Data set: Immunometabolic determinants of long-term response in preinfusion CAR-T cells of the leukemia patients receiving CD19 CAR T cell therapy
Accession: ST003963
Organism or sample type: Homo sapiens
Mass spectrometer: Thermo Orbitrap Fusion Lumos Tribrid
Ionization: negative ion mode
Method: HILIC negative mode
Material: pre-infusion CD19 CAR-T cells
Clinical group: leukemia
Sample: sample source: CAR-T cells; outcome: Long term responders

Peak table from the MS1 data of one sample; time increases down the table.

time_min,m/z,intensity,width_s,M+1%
5.60,89.9697,1.4e5,13,-
5.60,94.9906,1.0e5,10,-
5.60,123.9494,9.3e4,13,-
5.60,187.0977,8.1e4,22,-
5.60,197.9735,6.6e4,10,-
5.60,156.0303,6.6e4,36,-
5.60,96.9876,4.8e4,12,-
5.60,144.0303,4.6e4,35,-
5.61,77.0546,1.4e5,12,-
5.61,120.0605,1.2e5,28,-
5.61,150.0675,6.7e4,16,-
5.62,170.0459,3.9e4,44,-
5.62,144.9919,3.9e4,25,-
5.62,288.7783,3.5e4,10,-
5.62,162.9825,4.5e4,16,-
5.63,106.0777,7.7e4,16,-
5.63,132.9544,5.0e4,19,-
5.64,74.0247,4.8e4,85,-
5.65,209.9339,8.3e4,8,-
5.65,159.0300,4.2e4,42,-
5.65,212.9278,3.2e4,3,-
5.66,158.8467,5.3e4,6,-
5.67,96.9696,2.3e5,4,-
5.67,160.9356,8.2e4,5,-
5.67,132.9464,4.4e4,5,-
5.68,78.9591,1.3e5,4,-
5.68,110.8991,9.9e4,6,-
5.68,146.8668,5.8e4,5,-
5.68,297.8690,3.5e4,5,-
5.68,231.0875,3.5e4,28,-
5.68,286.0506,3.4e4,6,-
5.69,194.9061,3.1e5,5,-
5.69,132.9002,1.9e5,6,-
5.69,191.0198,1.7e5,6,-
5.69,96.9221,1.6e5,5,-
5.69,108.9020,1.5e5,5,-
5.69,130.9573,1.2e5,21,-
5.69,137.9406,1.0e5,19,-
5.69,215.0923,9.6e4,5,-
5.69,164.8394,9.5e4,5,-
5.69,170.8332,9.2e4,5,-
5.69,318.0611,9.0e4,4,-
5.69,150.0422,8.5e4,6,-
5.69,175.0013,8.5e4,24,-
5.69,174.8396,8.2e4,5,-
5.69,173.0455,7.9e4,7,-
5.69,202.4740,6.5e4,10,-
5.69,242.1762,6.4e4,9,-
5.69,144.8697,5.6e4,5,-
5.69,193.8154,5.3e4,6,-
5.69,122.9758,5.0e4,4,-
5.69,219.8551,4.8e4,5,-
5.69,363.0701,4.5e4,4,-
5.69,156.8658,4.3e4,5,-
5.69,166.8357,4.3e4,4,-
5.69,168.8363,4.3e4,5,-
5.69,187.0612,4.2e4,12,-
5.69,161.8424,3.9e4,5,-
5.69,242.8964,3.8e4,3,-
5.69,245.1031,3.4e4,6,-
5.69,231.0277,3.4e4,3,-
5.69,163.8397,3.3e4,6,-
5.69,295.0338,3.3e4,4,-
5.69,261.0548,3.2e4,8,-
5.69,444.1393,2.9e4,3,-
5.70,135.9451,2.7e5,19,-
5.70,202.0644,2.7e5,17,-
5.70,173.0042,2.4e5,22,-
5.70,371.1046,2.2e5,4,15
5.70,293.1759,1.5e5,27,20
5.70,152.8837,9.1e4,4,-
5.70,260.0709,8.8e4,5,-
5.70,162.8424,8.0e4,5,-
5.70,277.0328,8.0e4,4,-
5.70,172.8425,7.9e4,5,-
5.70,268.8008,7.7e4,3,-
5.70,202.0551,7.2e4,4,-
5.70,442.1419,6.4e4,5,-
5.70,210.8420,6.4e4,3,-
5.70,157.8628,6.1e4,6,-
5.70,267.0541,6.1e4,5,-
5.70,266.8036,5.8e4,3,-
5.70,236.9529,5.8e4,3,-
5.70,276.9778,5.6e4,4,-
5.70,184.9381,5.5e4,4,-
5.70,217.8580,5.4e4,5,-
5.70,215.8606,5.4e4,5,-
5.70,270.7980,5.4e4,3,-
5.70,342.0780,4.6e4,4,-
5.70,220.9709,4.6e4,6,-
5.70,295.0853,4.4e4,4,-
5.70,71.0138,4.3e4,35,-
5.70,300.0674,4.2e4,5,-
5.70,320.0581,4.1e4,3,-
5.70,226.0214,3.9e4,4,-
5.70,202.0377,3.8e4,8,-
5.70,284.7749,3.8e4,2,-
5.70,226.8161,3.1e4,3,-
5.70,131.9915,3.0e4,4,-
5.70,217.1080,3.0e4,8,-
5.70,363.1117,3.0e4,6,-
5.70,187.0379,3.0e4,7,-
5.70,301.0515,2.9e4,4,-
5.71,115.0401,2.7e5,21,7
5.71,275.0358,2.5e5,4,-
5.71,239.9054,2.3e5,6,12
5.71,202.0889,2.1e5,12,-
5.71,91.0302,1.2e5,5,-
5.71,150.8867,8.0e4,4,-
5.71,236.1054,6.4e4,6,-
5.71,263.8893,6.3e4,6,-
5.71,321.0647,6.2e4,4,-
5.71,213.0170,6.2e4,6,-
5.71,398.1043,5.8e4,5,-
5.71,208.8448,5.6e4,3,-
5.71,335.0805,5.2e4,5,-
5.71,170.0823,5.1e4,4,-
5.71,129.9944,5.0e4,4,-
5.71,221.1546,4.9e4,28,-
5.71,261.8131,4.3e4,6,-
5.71,202.0490,4.1e4,7,-
5.71,328.0624,4.1e4,4,-
5.71,224.0243,4.0e4,3,-
5.71,238.9126,3.3e4,5,-
5.71,243.8996,3.2e4,5,-
5.71,293.0028,3.1e4,27,-
5.71,257.1031,3.0e4,5,-
5.71,228.1603,3.0e4,8,-
5.71,115.0037,3.3e5,34,-
5.71,116.0100,2.3e5,6,-
5.71,159.0663,1.5e5,25,-
5.71,202.0612,1.4e5,8,-
5.71,201.8028,1.3e5,5,-
5.71,195.0450,1.2e5,6,-
5.71,261.8923,9.4e4,6,-
5.71,202.0994,9.3e4,7,-
5.71,256.8219,7.7e4,6,-
5.71,258.8189,6.9e4,6,-
5.71,147.0300,6.3e4,21,-
5.71,201.6868,4.9e4,6,-
5.71,182.9301,4.0e4,5,-
5.71,469.1413,3.7e4,5,-
5.71,540.1787,3.7e4,5,-
5.71,138.8901,3.2e4,5,-
5.71,232.8535,3.1e4,6,-
5.71,213.1132,3.0e4,37,-
5.72,219.8453,1.2e5,6,-
5.72,221.8423,7.5e4,6,-
5.72,253.8267,6.2e4,6,-
5.72,299.8660,4.1e4,5,-
5.72,171.0412,3.9e4,6,-
5.72,72.0201,2.9e4,17,-
5.73,128.9993,2.1e5,7,-
5.73,282.9846,4.1e4,11,-
5.74,130.9963,1.4e5,7,-
5.74,317.0590,5.5e4,5,-
5.74,321.0529,3.8e4,6,-
5.75,319.0559,6.7e4,6,-
5.75,413.0859,6.1e4,6,-
5.75,507.1155,4.7e4,5,-
5.75,509.1125,4.4e4,5,-
5.75,411.0888,4.3e4,5,-
5.75,415.0830,4.3e4,5,-
5.76,299.8198,9.2e4,6,-
5.77,297.8228,1.3e5,6,-
5.77,333.7997,5.1e4,4,-
5.77,250.0478,4.0e4,10,-
5.77,120.0166,3.3e4,35,-
5.77,151.0613,2.9e4,3,-
5.78,116.0100,1.8e5,5,-
5.78,221.0307,6.2e4,4,-
5.78,335.7966,4.9e4,6,-
5.78,215.0144,4.5e4,11,-
5.78,197.0934,2.9e4,37,-
5.79,227.0592,7.5e4,4,-
5.79,263.9400,4.5e4,5,-
5.80,250.9815,2.7e5,5,-
5.80,252.9785,1.1e5,5,-
5.80,336.8986,5.2e4,5,-
5.80,148.9912,4.5e4,5,-
5.80,112.9894,3.1e4,8,-
5.80,288.9089,2.4e5,5,-
5.80,209.9340,1.6e5,6,13
5.80,235.9536,1.1e5,5,-
5.80,262.9895,1.0e5,4,-
5.80,287.9115,8.4e4,4,-
5.80,272.8832,6.6e4,5,-
5.80,212.9280,5.2e4,5,-
5.80,268.9013,5.1e4,5,-
5.80,289.9085,3.2e4,5,-
5.80,312.9085,3.2e4,16,-
5.80,133.0520,3.0e4,4,-
5.81,89.0225,7.7e4,4,-
5.82,243.9680,1.2e5,14,-
5.84,73.0295,2.0e5,169,-
5.85,155.0463,1.5e5,8,-
5.85,259.8161,1.4e5,4,-
5.85,197.8083,1.3e5,5,-
5.85,219.8453,6.1e4,4,-
5.85,143.0462,4.8e4,13,-
